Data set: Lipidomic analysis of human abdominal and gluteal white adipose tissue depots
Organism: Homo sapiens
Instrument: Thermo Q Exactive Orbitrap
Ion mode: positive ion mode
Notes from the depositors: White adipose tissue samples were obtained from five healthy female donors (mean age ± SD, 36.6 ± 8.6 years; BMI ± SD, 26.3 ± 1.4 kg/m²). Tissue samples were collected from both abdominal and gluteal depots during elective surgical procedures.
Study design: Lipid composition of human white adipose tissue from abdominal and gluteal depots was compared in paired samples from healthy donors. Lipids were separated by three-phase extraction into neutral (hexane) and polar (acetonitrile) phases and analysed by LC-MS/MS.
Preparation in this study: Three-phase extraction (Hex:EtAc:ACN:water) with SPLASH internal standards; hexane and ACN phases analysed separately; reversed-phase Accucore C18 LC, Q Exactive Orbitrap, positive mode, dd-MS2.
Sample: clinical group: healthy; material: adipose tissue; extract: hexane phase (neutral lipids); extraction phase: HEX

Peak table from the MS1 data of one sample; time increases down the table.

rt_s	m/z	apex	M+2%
1487	1006.941	5.0e5	-
1487	370.296	2.1e5	-
1487	965.913	1.7e5	-
1490	1007.825	1.5e6	-
1490	633.582	8.8e5	-
1490	605.552	7.9e5	-
1490	997.798	5.9e5	40
1490	635.598	4.4e5	-
1490	1024.817	3.6e5	-
1490	1143.792	3.2e5	-
1490	404.301	1.7e5	-
1493	610.542	5.6e5	-
1493	1038.938	4.0e5	-
1493	636.557	3.1e5	-
1493	968.908	1.8e5	-
1493	614.819	1.6e5	-
1495	895.811	9.7e5	-
1495	808.742	1.5e5	-
1498	268.199	1.5e5	-
1501	923.841	1.4e6	23
1501	1002.936	1.3e6	-
1501	1040.959	8.2e5	43
1501	995.840	5.8e5	-
1501	357.148	4.4e5	-
1501	1185.076	3.3e5	-
1501	862.751	1.4e5	-
1504	1005.884	9.5e5	-
1504	1069.028	5.0e5	-
1504	1036.875	2.7e5	-
1504	446.348	1.5e5	-
1504	344.244	1.4e5	-
1506	612.558	1.2e6	11
1506	313.274	7.9e5	-
1506	371.163	3.1e5	-
1509	909.793	1.2e6	-
1509	982.812	6.4e5	-
1509	890.819	5.6e5	-
1509	864.802	5.0e5	-
1509	971.778	3.5e5	-
1509	1164.012	3.1e5	-
